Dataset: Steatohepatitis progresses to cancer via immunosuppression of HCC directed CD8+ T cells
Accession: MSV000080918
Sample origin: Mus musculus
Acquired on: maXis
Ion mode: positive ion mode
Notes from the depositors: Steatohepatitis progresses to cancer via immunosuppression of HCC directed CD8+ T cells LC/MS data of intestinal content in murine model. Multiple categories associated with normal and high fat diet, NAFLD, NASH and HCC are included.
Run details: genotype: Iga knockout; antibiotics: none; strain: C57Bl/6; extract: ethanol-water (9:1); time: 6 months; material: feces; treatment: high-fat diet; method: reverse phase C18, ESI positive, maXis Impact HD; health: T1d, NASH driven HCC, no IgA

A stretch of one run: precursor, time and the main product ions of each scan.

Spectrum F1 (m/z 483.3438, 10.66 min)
(81.0748) 105; (145.0998) 74; (165.0921) 71; (191.1026) 74; (219.1336) 71;
(255.1171) 74; (314.2880) 89; (315.2104) 105; (339.2245) 80; (359.2418) 83;
(361.3094) 80; (363.3326) 89; (391.1883) 77; (441.2971) 83; (480.5576) 96;
(480.8456) 77; (481.3657) 903; (483.3432) 999

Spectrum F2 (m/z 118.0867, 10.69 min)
(76.9358) 28; (91.0560) 28; (118.0872) 999

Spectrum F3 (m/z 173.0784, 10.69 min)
(125.9669) 89; (130.0641) 216; (153.9512) 82; (154.9695) 101; (162.9278) 45;
(173.0775) 999

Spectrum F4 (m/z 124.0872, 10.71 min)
(123.0527) 98; (123.0706) 43; (123.0923) 153; (124.0391) 598; (124.0870) 999

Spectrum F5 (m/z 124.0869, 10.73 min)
(78.0342) 40; (80.0491) 31; (115.9652) 80; (124.0884) 999

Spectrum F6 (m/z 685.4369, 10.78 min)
(120.0934) 85; (151.1486) 83; (179.1010) 77; (182.9168) 77; (185.1678) 104;
(204.0892) 96; (279.2299) 91; (299.0991) 80; (327.2173) 130; (410.2344) 93;
(452.1348) 99; (454.1493) 77; (463.9084) 101; (562.1079) 83; (565.4445) 107;
(579.1587) 85; (683.3785) 85; (685.4408) 999

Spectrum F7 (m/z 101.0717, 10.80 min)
(89.0031) 220; (98.0101) 196; (101.0708) 999

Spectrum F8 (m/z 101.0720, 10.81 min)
(90.0013) 88; (96.9508) 61; (98.0088) 149; (101.0725) 999

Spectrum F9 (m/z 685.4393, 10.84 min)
(138.0586) 39; (264.2721) 57; (319.2408) 69; (360.2980) 49; (367.3010) 43;
(421.2969) 69; (422.8881) 51; (501.2429) 40; (528.3884) 43; (535.3810) 52;
(541.5067) 42; (618.0225) 49; (628.2415) 48; (667.4207) 48; (680.2464) 46;
(682.4347) 46; (683.5433) 54; (685.4357) 999

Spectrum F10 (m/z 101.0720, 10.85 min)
(79.0217) 185; (97.1176) 156; (98.0087) 156; (101.0725) 999

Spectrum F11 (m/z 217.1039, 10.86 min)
(80.9451) 142; (133.9312) 166; (151.9358) 161; (169.9479) 123; (174.8882) 85;
(174.9585) 95; (178.0751) 118; (217.1015) 999

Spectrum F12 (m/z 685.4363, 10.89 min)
(120.0835) 76; (129.0700) 71; (131.0086) 59; (166.0869) 57; (197.0262) 69;
(207.0454) 74; (262.2584) 81; (287.2182) 90; (299.1257) 67; (545.3722) 55;
(571.4747) 55; (611.6920) 62; (617.0197) 67; (641.1867) 114; (665.5511) 52;
(682.5067) 54; (683.4421) 64; (685.4341) 999

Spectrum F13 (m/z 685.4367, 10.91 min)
(144.0810) 81; (146.1094) 77; (157.0847) 54; (209.2453) 53; (210.0752) 57;
(215.0004) 56; (243.0840) 51; (280.1238) 54; (281.2056) 41; (313.2717) 62;
(319.2140) 48; (480.8111) 48; (617.3489) 51; (618.3326) 48; (620.4471) 45;
(641.2095) 48; (683.3200) 46; (685.4363) 999

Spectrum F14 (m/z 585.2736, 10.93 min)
(137.0946) 43; (137.1360) 45; (155.1853) 43; (238.1203) 57; (257.1312) 54;
(271.1477) 79; (299.1390) 999; (300.1396) 129; (300.1663) 50; (300.2614) 70;
(301.1467) 44; (405.2672) 44; (464.2618) 45; (466.2736) 51; (554.0032) 48;
(582.3884) 88; (583.3950) 62; (585.2707) 114

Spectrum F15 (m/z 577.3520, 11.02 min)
(144.0679) 57; (186.0822) 43; (204.0894) 111; (205.0937) 73; (261.1846) 41;
(263.8237) 54; (277.2149) 43; (280.9941) 50; (295.1653) 47; (377.1586) 45;
(381.0401) 40; (477.2764) 58; (541.4537) 44; (557.4516) 61; (575.3276) 50;
(575.4131) 76; (575.4631) 44; (577.3528) 999

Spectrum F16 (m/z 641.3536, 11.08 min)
(118.0885) 229; (140.9891) 124; (168.0670) 124; (170.9955) 148; (186.0779) 172;
(204.0811) 139; (264.2667) 268; (279.0414) 143; (282.2759) 234; (287.1599) 163;
(307.0758) 249; (363.0609) 143; (365.1024) 134; (458.7942) 234; (534.8159) 134;
(561.3329) 139; (639.4554) 344; (641.3561) 999

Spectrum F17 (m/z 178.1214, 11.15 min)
(94.8999) 50; (119.0469) 50; (121.9821) 47; (150.0927) 55; (153.9411) 52;
(159.0741) 62; (178.1218) 999

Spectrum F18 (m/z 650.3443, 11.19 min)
(126.0546) 184; (138.0550) 154; (186.0736) 252; (202.9842) 122; (204.0889) 290;
(208.9816) 181; (214.0018) 130; (252.2714) 136; (264.2711) 210; (279.0008) 127;
(366.1353) 285; (381.0271) 139; (408.2628) 145; (424.0454) 157; (647.4454) 181;
(647.4813) 157; (648.4868) 139; (650.3413) 999

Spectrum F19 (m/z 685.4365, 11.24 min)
(161.0921) 26; (166.9264) 21; (205.0858) 20; (215.1499) 28; (257.1427) 21;
(291.3507) 23; (390.2606) 20; (598.1924) 20; (617.6645) 32; (618.0012) 23;
(626.0708) 21; (641.1884) 31; (651.4080) 28; (668.1735) 21; (682.4092) 23;
(683.4335) 21; (683.4836) 27; (685.4356) 999

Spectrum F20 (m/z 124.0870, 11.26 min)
(116.9727) 48; (124.0871) 999

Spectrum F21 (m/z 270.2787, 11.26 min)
(84.0818) 80; (98.0963) 47; (133.9701) 55; (135.1120) 38; (195.1017) 31;
(211.2225) 48; (233.0112) 36; (235.1603) 47; (252.2675) 29; (270.2773) 999

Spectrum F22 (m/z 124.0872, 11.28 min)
(83.0571) 33; (124.0877) 999

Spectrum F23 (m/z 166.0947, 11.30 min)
(81.0425) 157; (120.0819) 186; (124.0895) 661; (126.0699) 127; (126.1032) 118;
(138.1007) 73; (148.0890) 113; (149.0556) 201; (166.0945) 999

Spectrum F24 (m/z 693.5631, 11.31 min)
(265.2502) 20; (282.2757) 22; (284.8128) 22; (300.2875) 19; (353.2676) 34;
(354.2686) 23; (367.3278) 27; (389.2762) 19; (419.2381) 20; (474.4809) 18;
(485.1791) 23; (521.6346) 20; (554.5172) 165; (555.5248) 70; (690.5715) 51;
(691.4594) 44; (691.5070) 44; (693.5651) 999

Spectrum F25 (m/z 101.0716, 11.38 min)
(100.0128) 111; (100.0761) 171; (100.5094) 155; (101.0720) 999

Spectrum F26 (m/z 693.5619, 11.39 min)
(81.0699) 42; (123.0431) 31; (124.0353) 40; (142.1143) 32; (181.1578) 29;
(300.2902) 33; (353.2587) 33; (376.2093) 37; (396.1954) 31; (487.6600) 42;
(554.5099) 195; (555.5133) 101; (556.5241) 38; (690.4629) 37; (691.4174) 101;
(691.4735) 77; (691.5596) 36; (693.5614) 999

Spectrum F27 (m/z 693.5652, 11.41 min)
(133.1080) 41; (171.1420) 37; (181.0107) 45; (282.2802) 71; (311.2756) 42;
(353.2622) 73; (457.2547) 66; (551.5472) 46; (554.5119) 220; (555.5182) 87;
(556.5261) 39; (690.0541) 39; (690.5519) 74; (691.3680) 51; (691.4825) 66;
(691.5214) 96; (691.6085) 39; (693.5679) 999

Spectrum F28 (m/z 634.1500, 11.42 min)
(150.0482) 56; (185.1573) 48; (187.0129) 56; (212.0356) 51; (219.2146) 53;
(223.0652) 104; (225.0628) 83; (247.1414) 59; (250.1508) 48; (266.9956) 61;
(358.0697) 103; (372.1057) 100; (373.0890) 167; (452.3536) 59; (631.1734) 48;
(631.3972) 89; (631.4999) 71; (634.1517) 999

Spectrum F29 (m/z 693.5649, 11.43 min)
(131.0675) 31; (251.1947) 28; (264.2692) 31; (313.2783) 61; (353.2606) 33;
(355.2656) 44; (365.3122) 30; (385.0485) 28; (391.2844) 41; (405.2138) 31;
(533.2851) 28; (554.5126) 195; (555.5108) 53; (557.3677) 31; (573.7042) 38;
(691.4130) 28; (691.4802) 110; (693.5626) 999

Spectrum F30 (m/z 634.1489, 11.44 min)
(95.0849) 46; (99.0872) 65; (124.0854) 51; (225.0554) 48; (226.0426) 88;
(300.0787) 58; (301.0569) 51; (328.0083) 51; (356.0724) 59; (358.0666) 109;
(367.1885) 46; (371.0985) 57; (373.0939) 88; (374.1024) 93; (399.3368) 46;
(615.4816) 48; (631.4772) 48; (634.1535) 999

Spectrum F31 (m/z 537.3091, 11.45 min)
(112.0794) 71; (166.1131) 48; (186.0794) 57; (217.0801) 90; (254.2816) 76;
(264.2654) 67; (282.2785) 76; (284.8169) 52; (285.2947) 45; (289.1799) 45;
(300.2976) 52; (301.2303) 55; (367.7337) 45; (483.3409) 45; (517.4305) 57;
(534.5076) 79; (535.3740) 48; (537.3047) 999

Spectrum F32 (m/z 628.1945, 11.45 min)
(207.0307) 138; (223.0637) 322; (225.0488) 249; (267.0024) 120; (281.0522) 141;
(285.0073) 166; (286.0096) 117; (297.0811) 145; (299.0590) 480; (300.0656) 260;
(355.0685) 497; (357.0698) 122; (371.1013) 999; (372.1004) 441; (373.0948) 284;
(445.1199) 386; (447.1160) 181; (625.4772) 123

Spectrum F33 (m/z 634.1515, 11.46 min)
(155.1012) 107; (203.0402) 101; (207.9938) 98; (219.0543) 98; (251.2021) 147;
(254.1909) 98; (287.2339) 125; (299.0661) 186; (305.2556) 165; (357.0646) 168;
(373.1010) 293; (374.0972) 150; (449.1087) 104; (571.8136) 116; (631.4395) 104;
(631.5132) 223; (632.4886) 107; (634.1476) 999

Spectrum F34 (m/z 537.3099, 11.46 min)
(96.0457) 47; (101.1209) 47; (126.0574) 57; (132.1035) 46; (201.1704) 62;
(204.0878) 86; (205.1211) 49; (219.1394) 47; (264.2808) 69; (281.2827) 55;
(282.2764) 142; (284.3051) 49; (299.3209) 55; (300.2796) 58; (456.3103) 57;
(533.3475) 49; (535.4016) 67; (537.3090) 999

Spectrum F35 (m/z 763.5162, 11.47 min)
(84.0821) 94; (101.0718) 999; (102.0699) 173; (137.1328) 115; (164.9213) 97;
(184.0705) 278; (186.0716) 162; (206.0590) 177; (258.1051) 108; (315.0138) 170;
(331.7607) 108; (395.2946) 123; (424.3138) 97; (487.3898) 119; (571.8138) 112;
(760.5010) 119; (760.5928) 148; (761.5674) 101

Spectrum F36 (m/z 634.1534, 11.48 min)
(81.0759) 86; (167.0545) 126; (199.0268) 117; (223.0626) 98; (280.2373) 110;
(287.0015) 86; (357.0692) 128; (373.0923) 126; (374.0894) 124; (393.1839) 82;
(461.3944) 161; (543.4917) 89; (570.7142) 89; (618.5156) 91; (631.4485) 84;
(631.4844) 84; (632.4951) 100; (634.1496) 999

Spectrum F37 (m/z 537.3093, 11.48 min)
(95.0931) 96; (126.0555) 166; (162.9071) 77; (162.9924) 80; (191.1711) 89;
(205.0949) 77; (256.2599) 74; (282.2801) 268; (299.3022) 185; (300.2872) 89;
(320.7985) 114; (398.9061) 86; (461.2028) 139; (499.4424) 80; (500.4205) 92;
(534.4018) 96; (535.2856) 148; (537.3071) 999

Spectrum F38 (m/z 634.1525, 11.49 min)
(111.1096) 88; (135.1195) 88; (175.1465) 93; (224.0595) 96; (225.0583) 98;
(226.0405) 129; (227.0419) 112; (234.1890) 98; (264.2662) 90; (301.0625) 118;
(320.2603) 101; (339.1966) 107; (495.2696) 90; (560.3340) 101; (630.4733) 131;
(631.4029) 90; (631.4505) 249; (634.1510) 999

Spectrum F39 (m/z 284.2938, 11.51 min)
(85.1017) 52; (113.9399) 73; (115.8493) 47; (140.9870) 37; (210.8881) 57;
(212.9891) 65; (235.8952) 39; (238.8905) 63; (243.8700) 70; (247.2436) 57;
(259.8751) 97; (259.9023) 55; (261.8936) 104; (268.2965) 50; (279.9099) 117;
(280.9050) 52; (282.2742) 44; (284.2930) 999

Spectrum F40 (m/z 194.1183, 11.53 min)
(135.0446) 133; (136.0490) 71; (152.1135) 59; (154.9699) 52; (170.9527) 52;
(172.9827) 56; (178.1342) 61; (194.1171) 999

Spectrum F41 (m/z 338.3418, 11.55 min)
(83.0862) 132; (109.1050) 163; (110.1025) 71; (111.0817) 79; (111.1157) 124;
(125.0889) 90; (139.0524) 103; (163.1461) 119; (175.0265) 79; (178.1698) 74;
(184.0732) 71; (254.2475) 92; (254.9271) 74; (265.2523) 69; (277.1484) 92;
(303.3042) 105; (321.3103) 100; (338.3425) 999

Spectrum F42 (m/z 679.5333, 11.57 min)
(86.0957) 68; (186.0728) 64; (195.1039) 82; (311.2872) 68; (383.1281) 88;
(439.2122) 80; (495.2671) 129; (536.5071) 70; (536.6193) 84; (538.5188) 999;
(539.5152) 591; (551.3271) 111; (663.3928) 72; (663.4566) 203; (664.4242) 70;
(677.4398) 84; (677.5081) 88; (679.5413) 429

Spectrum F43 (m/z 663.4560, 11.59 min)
(327.0829) 215; (328.0920) 173; (383.1443) 350; (439.2044) 241; (470.6763) 121;
(495.2643) 580; (496.2612) 136; (519.4399) 158; (551.2953) 136; (551.3376) 490;
(552.3387) 215; (607.3983) 441; (608.4075) 155; (620.4456) 147; (659.5157) 143;
(660.4801) 155; (661.5394) 230; (663.4538) 999

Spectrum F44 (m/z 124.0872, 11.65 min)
(123.0563) 69; (123.0906) 162; (124.0394) 268; (124.0867) 999

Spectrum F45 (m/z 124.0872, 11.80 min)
(96.6378) 27; (124.0873) 999

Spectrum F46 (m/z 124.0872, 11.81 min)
(122.9493) 11; (123.0906) 144; (124.0394) 149; (124.0863) 999

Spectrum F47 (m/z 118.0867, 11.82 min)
(86.0612) 73; (118.0876) 999

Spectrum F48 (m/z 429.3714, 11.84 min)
(95.0845) 43; (135.0798) 70; (135.1176) 81; (137.0852) 52; (147.1181) 58;
(152.9234) 88; (152.9928) 45; (157.1024) 115; (163.1092) 142; (195.1302) 79;
(213.1728) 58; (298.8611) 43; (313.3006) 54; (389.1361) 45; (407.2770) 49;
(411.3651) 149; (427.2964) 212; (429.3676) 999

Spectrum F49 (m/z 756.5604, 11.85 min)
(116.9806) 17; (153.0588) 25; (169.0474) 22; (184.0758) 44; (203.1801) 22;
(257.9590) 20; (385.2830) 20; (502.3289) 36; (503.3372) 24; (530.3290) 26;
(551.3471) 24; (576.4807) 17; (693.5665) 21; (698.4578) 20; (752.4863) 17;
(754.5115) 20; (754.5711) 31; (756.5589) 999

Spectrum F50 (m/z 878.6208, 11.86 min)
(215.1390) 49; (252.2675) 100; (253.2173) 56; (253.2683) 73; (264.2673) 999;
(265.2692) 117; (282.2757) 121; (506.4849) 70; (518.4930) 245; (520.5148) 86;
(536.5020) 551; (537.5069) 345; (554.5199) 220; (555.5081) 56; (556.5017) 72;
(860.6139) 200; (861.6266) 165; (878.6185) 100

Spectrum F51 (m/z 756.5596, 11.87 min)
(90.0573) 18; (120.0808) 13; (184.0733) 27; (297.1998) 13; (317.1930) 13;
(321.2803) 18; (329.1584) 17; (395.0498) 16; (455.2976) 12; (480.9307) 14;
(485.3702) 12; (502.3297) 14; (589.3739) 13; (594.4958) 12; (661.4665) 13;
(753.5294) 13; (754.5422) 22; (756.5636) 999

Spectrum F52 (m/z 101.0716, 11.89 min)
(94.9437) 39; (101.0711) 999

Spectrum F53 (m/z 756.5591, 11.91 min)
(136.9331) 56; (162.9177) 55; (184.0728) 218; (195.0009) 63; (203.1780) 44;
(294.9282) 52; (333.2888) 74; (362.6898) 44; (363.3062) 49; (379.2635) 52;
(460.1643) 92; (499.1889) 49; (503.3318) 52; (733.0613) 61; (753.6042) 49;
(753.6445) 108; (754.5417) 49; (756.5571) 999

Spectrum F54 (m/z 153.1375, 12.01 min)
(150.9167) 37; (153.1383) 999

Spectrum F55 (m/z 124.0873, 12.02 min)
(123.0542) 15; (123.0728) 39; (123.0923) 225; (124.0393) 125; (124.0872) 999

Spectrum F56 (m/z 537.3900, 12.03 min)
(90.9775) 69; (173.0920) 263; (174.0974) 136; (201.1666) 71; (258.1584) 453;
(282.2813) 103; (284.3250) 78; (300.2844) 78; (300.3090) 80; (301.1141) 67;
(302.2156) 147; (319.2192) 78; (323.2173) 69; (370.9697) 69; (424.7944) 80;
(439.3555) 76; (465.3976) 69; (537.3970) 999

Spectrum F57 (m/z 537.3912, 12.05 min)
(91.0538) 95; (173.0937) 272; (174.0995) 200; (184.8909) 79; (189.0947) 92;
(258.1555) 465; (284.8152) 88; (299.1335) 85; (299.3181) 95; (307.2411) 88;
(347.3186) 92; (393.0682) 85; (401.3241) 102; (404.3659) 111; (445.2599) 85;
(523.4192) 82; (534.4907) 88; (537.3878) 999

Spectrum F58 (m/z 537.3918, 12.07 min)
(81.0710) 127; (173.1009) 187; (183.1915) 120; (188.0899) 81; (191.1056) 102;
(195.0997) 85; (217.1602) 85; (224.9657) 85; (258.1570) 290; (263.2355) 92;
(298.9844) 109; (302.2201) 300; (401.2173) 85; (471.7831) 85; (481.3555) 95;
(504.4173) 124; (516.4083) 113; (537.3893) 999

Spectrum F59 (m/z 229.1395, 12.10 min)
(129.9674) 81; (142.9872) 106; (145.1025) 67; (163.9639) 71; (177.9787) 106;
(181.9728) 138; (186.9883) 131; (189.1088) 173; (206.9897) 64; (211.1203) 78;
(229.1372) 999

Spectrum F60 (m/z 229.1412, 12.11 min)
(81.0725) 72; (96.0820) 59; (130.0830) 72; (154.0527) 28; (156.9812) 48;
(163.9658) 72; (182.8951) 55; (184.8693) 101; (184.8879) 63; (187.0262) 37;
(187.9843) 46; (229.1395) 999

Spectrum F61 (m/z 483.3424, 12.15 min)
(86.0980) 51; (117.9955) 63; (123.1147) 65; (158.9696) 47; (167.0393) 51;
(235.1284) 66; (240.1831) 53; (287.1421) 65; (313.2686) 84; (441.3062) 63;
(450.7825) 68; (460.7614) 61; (468.3326) 86; (469.3360) 70; (480.3481) 65;
(480.5139) 51; (480.5553) 74; (483.3437) 999

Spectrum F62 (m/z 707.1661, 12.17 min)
(173.0981) 37; (184.0738) 45; (285.0080) 50; (286.0098) 69; (299.0851) 67;
(301.0671) 41; (356.0706) 67; (372.1111) 44; (373.1022) 105; (374.1133) 41;
(383.1392) 43; (431.0817) 63; (447.1327) 81; (663.4442) 59; (677.6298) 41;
(703.4390) 44; (705.4919) 70; (707.1674) 999

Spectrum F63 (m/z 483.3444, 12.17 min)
(101.0719) 82; (144.0968) 58; (208.9092) 85; (246.1495) 64; (269.3005) 72;
(269.7290) 80; (313.2755) 122; (399.2164) 64; (437.3271) 120; (438.3766) 74;
(449.2706) 66; (461.2671) 88; (468.3155) 96; (480.5094) 82; (480.5602) 122;
(481.2984) 64; (481.3857) 58; (483.3421) 999

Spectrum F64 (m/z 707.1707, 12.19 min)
(184.0717) 95; (286.0123) 81; (297.0822) 106; (298.0883) 155; (299.0627) 132;
(300.0615) 175; (356.0615) 93; (357.0639) 116; (371.1032) 126; (373.1003) 181;
(374.0937) 80; (397.7837) 115; (431.1007) 84; (607.4014) 72; (704.5803) 84;
(705.4575) 110; (705.5389) 100; (707.1730) 999

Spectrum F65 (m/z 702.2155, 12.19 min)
(184.0725) 341; (223.0651) 399; (225.0446) 322; (281.0550) 187; (285.0081) 288;
(297.0818) 190; (299.0607) 463; (355.0683) 504; (356.0622) 178; (357.0673) 151;
(359.0282) 437; (371.0974) 999; (372.0926) 166; (429.0880) 255; (430.0877) 163;
(445.1223) 315; (446.1227) 240; (699.5120) 183

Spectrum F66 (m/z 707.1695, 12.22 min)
(184.0728) 154; (285.0249) 92; (286.0061) 102; (297.0903) 98; (300.0634) 124;
(355.0642) 100; (373.0986) 214; (383.1380) 96; (431.0799) 168; (439.1992) 100;
(448.1248) 94; (567.5573) 88; (663.4312) 110; (664.4530) 86; (704.5795) 96;
(705.4825) 144; (705.5358) 122; (707.1674) 999

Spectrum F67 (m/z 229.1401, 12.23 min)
(88.0341) 81; (116.9526) 71; (145.9538) 106; (148.0869) 81; (160.9084) 63;
(161.0924) 48; (181.9690) 116; (184.8873) 106; (186.9879) 71; (201.0399) 46;
(212.0317) 66; (229.1367) 999

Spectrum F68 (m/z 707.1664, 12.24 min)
(202.0025) 65; (223.0570) 135; (225.0608) 63; (226.9826) 63; (270.9776) 88;
(285.0224) 76; (312.8531) 83; (317.2517) 86; (357.0628) 133; (359.0299) 76;
(373.1119) 81; (375.0967) 74; (447.1164) 86; (524.4930) 65; (621.4716) 86;
(663.4366) 122; (705.5045) 198; (707.1670) 999

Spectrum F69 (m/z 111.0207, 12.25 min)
(88.0081) 579; (93.0449) 284; (97.0101) 999; (98.0096) 515; (100.0129) 252;
(106.0155) 904; (109.0185) 389; (109.0823) 126

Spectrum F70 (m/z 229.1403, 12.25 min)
(163.9646) 101; (168.0679) 82; (187.0019) 96; (189.1104) 120; (229.1391) 999

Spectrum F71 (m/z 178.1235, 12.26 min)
(119.0510) 303; (135.9255) 120; (148.0970) 54; (178.1221) 999

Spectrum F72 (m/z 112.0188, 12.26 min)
(88.0052) 604; (96.9766) 108; (97.0112) 999; (98.0096) 573; (100.0136) 821;
(104.9514) 146; (106.0156) 604; (107.0133) 560; (109.0205) 732; (109.1133) 210;
(110.0077) 204

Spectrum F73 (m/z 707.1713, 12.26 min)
(137.0509) 95; (184.0726) 115; (207.0310) 109; (225.0365) 109; (227.0356) 171;
(285.0070) 118; (357.0635) 140; (372.1007) 106; (373.0951) 294; (439.2036) 137;
(495.2842) 104; (551.3357) 227; (566.5580) 120; (663.4433) 151; (704.5617) 151;
(704.6243) 101; (705.5602) 123; (707.1689) 999

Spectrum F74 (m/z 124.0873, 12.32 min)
(83.0610) 28; (124.0873) 999
